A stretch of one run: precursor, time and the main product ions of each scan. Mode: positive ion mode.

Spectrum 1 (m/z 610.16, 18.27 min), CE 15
high (50-100%): m/z 266.99 / 355.06
mid (10-50%): m/z 73.05 / 147.06 / 207.03 / 221.08 / 222.08 / 265.01 / 267.99 / 267.99 / 281.04 / 282.04 / 283.04 / 356.06 / 357.05 / 400.97 / 401.97 / 415.02 / 610.16
low (0-10%): m/z 130.49 / 148.06 / 149.04 / 168.45 / 208.35 / 242.09 / 251.16 / 268.98 / 328.39 / 340.21 / 356.05 / 358.06 / 384.93 / 384.94 / 406.11 / 488.64 / 489.04

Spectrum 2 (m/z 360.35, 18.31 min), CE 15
high (50-100%): m/z 360.35
mid (10-50%): m/z 91.05 / 268.29
low (0-10%): m/z 62.30 / 64.24 / 70.96 / 71.70 / 75.93 / 82.97 / 87.96 / 90.06 / 93.97 / 94.76 / 100.19 / 119.22 / 122.48 / 133.07 / 135.98 / 137.18 / 153.72 / 173.82 / 177.05 / 178.86 / 178.93 / 189.80 / 198.98 / 202.65 / 214.50 / 222.61 / 248.16 / 265.05 / 269.29 / 280.35 / 320.66 / 350.58 / 351.90

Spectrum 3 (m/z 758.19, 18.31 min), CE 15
high (50-100%): m/z 281.04
mid (10-50%): m/z 147.06 / 207.02 / 221.08 / 282.04 / 283.04 / 326.95 / 341.01 / 342.01 / 343.00 / 355.06 / 415.02 / 429.07 / 430.07 / 503.08 / 758.18
low (0-10%): m/z 73.05 / 148.06 / 149.04 / 207.03 / 223.08 / 266.99 / 267.99 / 301.43 / 324.97 / 325.97 / 326.95 / 327.96 / 329.95 / 356.06 / 416.02 / 417.01 / 504.08 / 505.09 / 565.87 / 758.20

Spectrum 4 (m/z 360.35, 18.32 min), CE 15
high (50-100%): m/z 360.35
mid (10-50%): m/z 91.05 / 268.29 / 269.29
low (0-10%): m/z 53.55 / 78.97 / 84.00 / 94.33 / 154.02 / 155.31 / 179.04 / 182.09 / 208.11 / 254.05 / 268.11 / 270.30 / 272.91 / 287.49 / 301.80 / 305.56 / 310.37 / 324.80 / 327.21 / 345.36 / 349.96 / 360.22

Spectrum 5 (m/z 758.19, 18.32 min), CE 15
high (50-100%): m/z 281.04
mid (10-50%): m/z 73.05 / 147.06 / 207.03 / 221.08 / 282.04 / 283.04 / 326.95 / 341.01 / 342.01 / 355.06 / 415.01 / 429.07 / 503.09 / 504.08 / 758.19
low (0-10%): m/z 208.03 / 209.01 / 266.99 / 267.99 / 269.00 / 283.05 / 284.04 / 295.09 / 328.95 / 342.00 / 343.00 / 356.06 / 372.34 / 380.25 / 415.02 / 417.01 / 430.07 / 474.99 / 505.08 / 715.71

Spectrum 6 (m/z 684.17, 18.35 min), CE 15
high (50-100%): m/z 266.99 / 341.01
mid (10-50%): m/z 73.05 / 147.06 / 207.02 / 207.03 / 208.03 / 221.08 / 281.04 / 324.97 / 342.01 / 343.01 / 355.06 / 356.06 / 400.97 / 429.07 / 430.07 / 431.07 / 684.17
low (0-10%): m/z 78.78 / 148.06 / 178.53 / 242.91 / 304.73 / 326.97 / 344.77 / 356.27 / 357.05 / 376.42 / 391.12 / 400.96 / 406.61 / 425.93 / 474.97 / 648.90 / 684.18

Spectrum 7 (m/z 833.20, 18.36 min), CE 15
high (50-100%): m/z 281.04 / 355.06
mid (10-50%): m/z 207.02 / 221.08 / 266.99 / 266.99 / 282.04 / 283.04 / 326.95 / 341.01 / 356.05 / 356.06 / 357.06 / 415.02 / 429.07 / 500.19 / 512.93 / 543.18 / 807.51 / 828.90 / 833.20
low (0-10%): m/z 147.06 / 207.03 / 222.07 / 222.08 / 337.09 / 343.00 / 361.93 / 387.95 / 401.96 / 416.02 / 503.08 / 572.32 / 625.64 / 707.80 / 736.39

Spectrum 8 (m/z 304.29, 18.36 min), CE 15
high (50-100%): m/z 212.23 / 304.29
mid (10-50%): m/z 77.54 / 91.05 / 113.11 / 138.95 / 177.33
low (0-10%): m/z 82.77 / 87.03 / 91.19 / 91.79 / 92.06 / 304.00

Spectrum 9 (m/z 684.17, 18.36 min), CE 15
high (50-100%): m/z 341.00 / 429.07
mid (10-50%): m/z 73.05 / 147.06 / 207.03 / 221.08 / 222.08 / 266.99 / 281.04 / 342.01 / 343.00 / 355.06 / 357.06 / 400.97 / 430.07 / 431.07 / 684.17
low (0-10%): m/z 209.03 / 223.06 / 225.04 / 265.01 / 267.98 / 268.99 / 281.05 / 282.04 / 282.04 / 324.97 / 325.98 / 326.95 / 342.00 / 343.01 / 344.00 / 356.05 / 356.06 / 356.07 / 684.18

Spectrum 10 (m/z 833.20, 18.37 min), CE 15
high (50-100%): m/z 281.04 / 355.06
mid (10-50%): m/z 73.05 / 221.08 / 266.99 / 267.99 / 268.99 / 281.05 / 282.04 / 283.04 / 341.00 / 342.01 / 356.06 / 358.05 / 415.02 / 833.19 / 833.21
low (0-10%): m/z 147.06 / 207.38 / 222.08 / 222.47 / 225.04 / 228.15 / 259.14 / 267.99 / 283.04 / 324.98 / 326.95 / 326.97 / 334.36 / 357.05 / 357.06 / 400.97 / 402.97 / 429.07 / 578.10

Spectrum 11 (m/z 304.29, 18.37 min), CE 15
high (50-100%): m/z 91.05 / 212.23 / 304.29
mid (10-50%): m/z 202.86
low (0-10%): m/z 58.06 / 87.46 / 90.58 / 138.95 / 207.08 / 213.23

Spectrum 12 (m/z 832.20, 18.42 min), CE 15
high (50-100%): m/z 281.04 / 355.06
mid (10-50%): m/z 147.06 / 207.03 / 221.08 / 222.08 / 266.99 / 282.04 / 341.01 / 342.01 / 356.06 / 357.05 / 415.02 / 832.21
low (0-10%): m/z 65.61 / 66.91 / 73.05 / 85.37 / 158.96 / 192.08 / 223.07 / 232.49 / 283.04 / 341.28 / 429.07 / 430.08 / 477.17 / 503.09 / 636.77 / 636.92 / 675.98 / 684.34 / 714.68 / 736.00 / 819.39 / 832.19

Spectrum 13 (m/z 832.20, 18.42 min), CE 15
high (50-100%): m/z 281.04 / 355.06
mid (10-50%): m/z 147.06 / 207.03 / 221.08 / 222.08 / 266.99 / 282.04 / 283.04 / 326.95 / 341.01 / 356.05 / 356.06 / 357.05 / 400.97 / 832.20
low (0-10%): m/z 165.10 / 207.03 / 267.00 / 282.04 / 321.97 / 342.01 / 360.01 / 367.00 / 429.07 / 431.07 / 461.93 / 503.09 / 507.39 / 554.28 / 569.94 / 586.28 / 619.83 / 652.90 / 712.89 / 816.18

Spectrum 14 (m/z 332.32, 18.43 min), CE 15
high (50-100%): m/z 332.32
mid (10-50%): m/z 91.05 / 240.26
low (0-10%): m/z 54.20 / 59.45 / 61.62 / 62.86 / 76.58 / 97.41 / 102.69 / 102.77 / 107.97 / 114.78 / 115.99 / 120.01 / 122.95 / 131.32 / 138.60 / 138.95 / 142.61 / 143.85 / 162.98 / 182.99 / 184.31 / 215.27 / 231.82 / 233.75 / 241.26 / 253.46 / 278.66 / 279.14 / 281.14 / 285.07 / 290.08 / 291.27 / 317.73

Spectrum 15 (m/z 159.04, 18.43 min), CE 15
high (50-100%): m/z 69.68 / 81.07 / 89.01 / 99.03 / 112.27 / 115.02 / 121.99 / 142.74 / 148.14
mid (10-50%): m/z 52.64 / 64.16 / 95.63 / 98.90 / 103.06 / 133.31 / 141.03 / 147.05 / 159.04

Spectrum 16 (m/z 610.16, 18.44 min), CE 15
high (50-100%): m/z 221.08 / 266.99 / 355.06
mid (10-50%): m/z 73.05 / 147.06 / 222.08 / 267.99 / 281.04 / 282.04 / 356.06 / 357.05 / 400.97 / 610.16
low (0-10%): m/z 75.05 / 111.57 / 148.06 / 149.04 / 208.03 / 221.31 / 237.07 / 265.01 / 267.39 / 282.04 / 283.04 / 284.91 / 324.97 / 326.95 / 328.95 / 354.32 / 372.08 / 384.93 / 384.94 / 401.96 / 416.02 / 514.71 / 584.93

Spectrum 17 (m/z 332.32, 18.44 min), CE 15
high (50-100%): m/z 240.26 / 332.32
mid (10-50%): m/z 91.05 / 241.26
low (0-10%): m/z 63.59 / 69.07 / 79.05 / 92.06 / 103.02 / 122.96 / 138.95 / 156.96 / 163.86 / 172.97 / 174.02 / 201.00 / 202.98 / 240.60 / 240.84 / 242.27 / 261.05 / 271.78 / 275.03 / 307.66 / 332.70

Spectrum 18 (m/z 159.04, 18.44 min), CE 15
high (50-100%): m/z 62.99 / 78.98 / 105.23 / 159.04 / 159.05
mid (10-50%): m/z 80.46 / 87.02 / 90.17 / 102.38 / 103.02 / 117.04 / 137.93

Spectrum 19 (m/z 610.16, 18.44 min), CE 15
high (50-100%): m/z 221.08 / 266.99 / 355.06
mid (10-50%): m/z 147.06 / 267.99 / 267.99 / 281.04 / 282.04 / 326.96 / 356.05 / 356.06 / 357.06
low (0-10%): m/z 73.05 / 133.01 / 159.04 / 207.03 / 222.08 / 223.07 / 248.98 / 268.99 / 268.99 / 270.27 / 282.04 / 283.04 / 384.94 / 391.02 / 400.96 / 400.97 / 401.57 / 401.97 / 415.03 / 416.01 / 416.02 / 490.03 / 610.13 / 610.15

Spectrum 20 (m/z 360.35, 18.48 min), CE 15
high (50-100%): m/z 360.35
mid (10-50%): m/z 247.15 / 268.29 / 300.52
low (0-10%): m/z 51.04 / 56.97 / 65.90 / 67.87 / 70.72 / 74.49 / 82.30 / 84.33 / 87.99 / 90.23 / 111.58 / 128.56 / 138.68 / 153.63 / 163.09 / 191.08 / 198.99 / 235.48 / 240.38 / 255.31 / 269.29 / 269.89 / 272.92 / 289.79 / 305.55 / 315.46 / 325.81 / 328.18 / 332.11 / 332.43 / 338.68 / 349.96

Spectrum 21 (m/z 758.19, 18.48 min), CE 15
high (50-100%): m/z 281.04
mid (10-50%): m/z 147.06 / 207.03 / 221.08 / 282.04 / 283.04 / 324.98 / 326.95 / 341.01 / 342.01 / 355.06 / 357.06 / 415.02 / 429.07 / 503.09 / 758.19
low (0-10%): m/z 73.05 / 147.06 / 148.06 / 148.07 / 206.05 / 209.02 / 222.08 / 281.65 / 283.05 / 295.10 / 327.95 / 328.96 / 343.00 / 400.97 / 409.61 / 416.01 / 430.08 / 504.08 / 538.68 / 717.67

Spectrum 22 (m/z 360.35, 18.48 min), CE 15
high (50-100%): m/z 360.35
mid (10-50%): m/z 91.05 / 268.29 / 269.29
low (0-10%): m/z 58.07 / 91.01 / 91.13 / 103.14 / 130.42 / 155.79 / 245.09 / 255.85 / 268.31 / 268.76 / 279.12 / 286.24 / 297.91 / 339.38 / 347.28

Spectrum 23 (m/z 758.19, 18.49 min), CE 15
high (50-100%): m/z 281.04
mid (10-50%): m/z 73.05 / 147.06 / 207.03 / 221.08 / 283.04 / 326.96 / 341.01 / 355.05 / 355.06 / 503.09 / 504.09 / 758.19
low (0-10%): m/z 148.06 / 222.08 / 228.46 / 266.99 / 282.04 / 282.05 / 284.04 / 326.95 / 328.95 / 342.00 / 356.06 / 357.05 / 415.01 / 415.02 / 417.02 / 417.03 / 429.06 / 429.07 / 431.08 / 504.08 / 505.08 / 506.08 / 564.10

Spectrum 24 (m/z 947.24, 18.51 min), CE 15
high (50-100%): m/z 59.23 / 111.03 / 184.83 / 255.81 / 258.86 / 397.50 / 398.38 / 405.34 / 410.02 / 421.96 / 492.53 / 594.25 / 602.25 / 621.71 / 650.42 / 795.43 / 857.81 / 861.46 / 947.23
mid (10-50%): m/z 75.83 / 99.17 / 104.74 / 165.85 / 181.38 / 261.11 / 309.43 / 478.60 / 504.06 / 514.42 / 514.63 / 683.16 / 685.05 / 717.31 / 741.73 / 781.08 / 887.08

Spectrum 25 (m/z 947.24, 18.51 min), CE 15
high (50-100%): m/z 177.05 / 183.17 / 327.96 / 336.64 / 402.63 / 408.12 / 478.80 / 525.82 / 685.11 / 700.86 / 730.90 / 745.33 / 793.27 / 876.36 / 923.61
mid (10-50%): m/z 72.48 / 133.74 / 190.74 / 191.07 / 199.45 / 255.22 / 329.24 / 390.48 / 422.27 / 552.20 / 636.53 / 680.26 / 730.27 / 738.54 / 824.25 / 840.79 / 854.51 / 857.35 / 876.34 / 920.79 / 934.36

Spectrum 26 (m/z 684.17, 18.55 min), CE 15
high (50-100%): m/z 341.01 / 429.07
mid (10-50%): m/z 73.05 / 147.06 / 207.02 / 207.03 / 221.07 / 221.08 / 266.99 / 267.99 / 281.04 / 324.98 / 343.00 / 355.06 / 356.06 / 357.05 / 400.97 / 401.97 / 429.08 / 430.07 / 431.07 / 684.17
low (0-10%): m/z 69.14 / 128.48 / 209.02 / 223.08 / 240.80 / 285.31 / 325.97 / 342.00 / 342.01 / 343.99 / 402.96 / 465.32 / 474.98 / 565.96

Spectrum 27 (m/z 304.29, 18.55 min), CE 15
high (50-100%): m/z 212.23 / 304.29
mid (10-50%): m/z 74.56 / 91.05 / 112.47 / 130.08 / 141.78 / 155.19 / 212.53 / 213.23 / 219.67 / 219.93 / 226.65 / 250.34 / 255.94 / 280.57 / 285.38 / 287.36 / 304.28 / 304.31
low (0-10%): m/z 50.24 / 71.53 / 72.98 / 89.64 / 140.06 / 209.62 / 212.35 / 232.80 / 261.43 / 265.30 / 284.24

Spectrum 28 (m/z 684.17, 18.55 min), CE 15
high (50-100%): m/z 341.00
mid (10-50%): m/z 147.06 / 207.03 / 221.08 / 266.99 / 281.04 / 324.98 / 342.00 / 343.00 / 355.06 / 356.06 / 429.07 / 430.07 / 431.07 / 684.17
low (0-10%): m/z 73.05 / 73.05 / 149.04 / 149.06 / 208.02 / 222.08 / 223.06 / 223.08 / 282.04 / 290.54 / 326.96 / 341.03 / 355.05 / 359.02 / 359.24 / 400.96 / 401.97 / 431.06 / 432.07 / 489.04 / 538.65

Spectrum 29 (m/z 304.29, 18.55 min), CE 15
high (50-100%): m/z 212.23 / 304.29
mid (10-50%): m/z 91.05 / 91.24 / 152.39 / 212.69
low (0-10%): m/z 69.34 / 138.95 / 213.23 / 214.19 / 246.15 / 275.05 / 301.31

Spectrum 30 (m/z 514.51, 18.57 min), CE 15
high (50-100%): m/z 514.51
mid (10-50%): m/z 74.16 / 95.98 / 117.70 / 122.37 / 154.84 / 159.62 / 180.11 / 211.52 / 226.24 / 233.40 / 240.26 / 254.33 / 304.42 / 359.23 / 386.42 / 409.94 / 421.80 / 422.45 / 427.78 / 454.89 / 464.00 / 482.69 / 496.83
low (0-10%): m/z 51.14 / 83.59 / 87.39 / 139.41 / 228.20 / 272.25 / 314.00 / 393.31 / 418.21 / 444.91 / 475.57 / 491.20

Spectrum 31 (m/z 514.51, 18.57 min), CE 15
high (50-100%): m/z 422.46 / 514.51
mid (10-50%): m/z 195.82 / 240.26 / 323.68 / 373.46 / 385.53 / 417.29 / 418.06 / 423.46 / 429.92 / 493.25 / 502.91 / 514.53
low (0-10%): m/z 74.29 / 134.59 / 198.12 / 215.12 / 241.27 / 287.26 / 325.13 / 330.80 / 333.19 / 347.94 / 392.71 / 418.05 / 422.69 / 423.70 / 423.72 / 425.46 / 447.45 / 452.22 / 470.91 / 475.17 / 488.50 / 504.55

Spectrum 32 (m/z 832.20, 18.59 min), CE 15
high (50-100%): m/z 281.04 / 355.06
mid (10-50%): m/z 147.06 / 207.03 / 221.08 / 266.99 / 282.04 / 297.30 / 341.01 / 342.01 / 356.06 / 357.05 / 429.07 / 479.11 / 503.09 / 513.52 / 832.19 / 832.20
low (0-10%): m/z 51.27 / 73.53 / 97.25 / 103.27 / 112.66 / 117.12 / 124.38 / 208.75 / 286.75 / 359.30 / 376.82 / 400.98 / 415.02 / 435.19 / 458.79 / 478.56 / 504.09 / 618.20

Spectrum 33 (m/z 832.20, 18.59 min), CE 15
high (50-100%): m/z 281.04 / 355.06
mid (10-50%): m/z 147.06 / 207.03 / 221.08 / 266.99 / 267.99 / 282.04 / 283.04 / 341.01 / 356.05 / 356.06 / 357.05 / 415.02 / 429.07 / 832.21
low (0-10%): m/z 73.05 / 147.06 / 222.08 / 250.96 / 265.01 / 268.33 / 302.20 / 326.95 / 327.95 / 343.01 / 357.05 / 400.96 / 503.09 / 504.08 / 505.08 / 534.51 / 658.18 / 671.28 / 688.28 / 740.67

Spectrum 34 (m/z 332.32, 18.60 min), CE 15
high (50-100%): m/z 240.26 / 332.32
mid (10-50%): m/z 91.05 / 138.95
low (0-10%): m/z 66.11 / 75.02 / 108.88 / 115.86 / 122.95 / 123.37 / 125.81 / 127.39 / 132.34 / 140.96 / 148.85 / 162.36 / 171.33 / 173.79 / 181.26 / 184.77 / 197.96 / 202.99 / 210.56 / 210.89 / 224.09 / 224.43 / 238.01 / 241.27 / 247.99 / 255.14 / 261.05 / 263.02 / 275.21 / 296.15 / 318.04 / 320.03

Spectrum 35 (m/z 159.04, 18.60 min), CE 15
high (50-100%): m/z 79.27 / 80.98 / 101.17 / 117.00 / 123.90 / 144.68
mid (10-50%): m/z 100.87 / 101.00 / 128.95

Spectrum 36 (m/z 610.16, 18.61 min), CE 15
high (50-100%): m/z 266.99 / 281.04 / 355.06
mid (10-50%): m/z 147.06 / 221.08 / 222.08 / 267.99 / 282.04 / 341.01 / 356.06 / 357.05 / 400.97
low (0-10%): m/z 73.05 / 148.06 / 207.02 / 223.07 / 248.98 / 250.96 / 250.96 / 253.38 / 265.01 / 268.99 / 290.42 / 299.05 / 313.15 / 326.96 / 327.13 / 334.03 / 340.03 / 357.04 / 401.97 / 415.02 / 415.03 / 439.01 / 561.97 / 610.15

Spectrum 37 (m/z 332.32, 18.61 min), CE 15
high (50-100%): m/z 240.26 / 332.32
mid (10-50%): m/z 91.05
low (0-10%): m/z 92.06 / 138.95 / 160.97 / 177.00 / 201.00 / 219.01 / 240.23 / 241.26 / 261.05

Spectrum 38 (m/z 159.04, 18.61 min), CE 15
high (50-100%): m/z 93.00
mid (10-50%): m/z 52.00 / 62.99 / 107.01 / 111.02 / 142.04 / 159.04

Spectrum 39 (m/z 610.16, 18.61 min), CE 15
high (50-100%): m/z 266.99 / 355.06
mid (10-50%): m/z 147.06 / 221.08 / 267.99 / 281.04 / 282.04 / 356.06 / 400.97
low (0-10%): m/z 73.05 / 148.06 / 199.62 / 207.03 / 209.38 / 222.08 / 222.08 / 250.96 / 265.01 / 267.98 / 268.99 / 283.04 / 326.96 / 327.22 / 327.95 / 341.00 / 355.40 / 356.06 / 357.05 / 357.06 / 384.94 / 385.94 / 402.96 / 416.02 / 417.03 / 418.03 / 610.16

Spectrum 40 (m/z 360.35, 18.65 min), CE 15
high (50-100%): m/z 268.29 / 360.35
mid (10-50%): m/z 57.46 / 57.55 / 61.66 / 91.05 / 105.89 / 120.04 / 166.53 / 180.79 / 182.14 / 208.42 / 240.14 / 270.08 / 308.33
low (0-10%): m/z 54.09 / 57.40 / 77.03 / 79.17 / 84.48 / 122.01 / 129.68 / 151.11 / 179.76 / 197.72 / 199.72 / 210.07 / 211.24 / 214.98 / 220.51 / 238.29 / 286.72 / 296.59 / 300.31 / 312.10 / 326.47

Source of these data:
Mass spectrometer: Waters SYNAPT G2-S
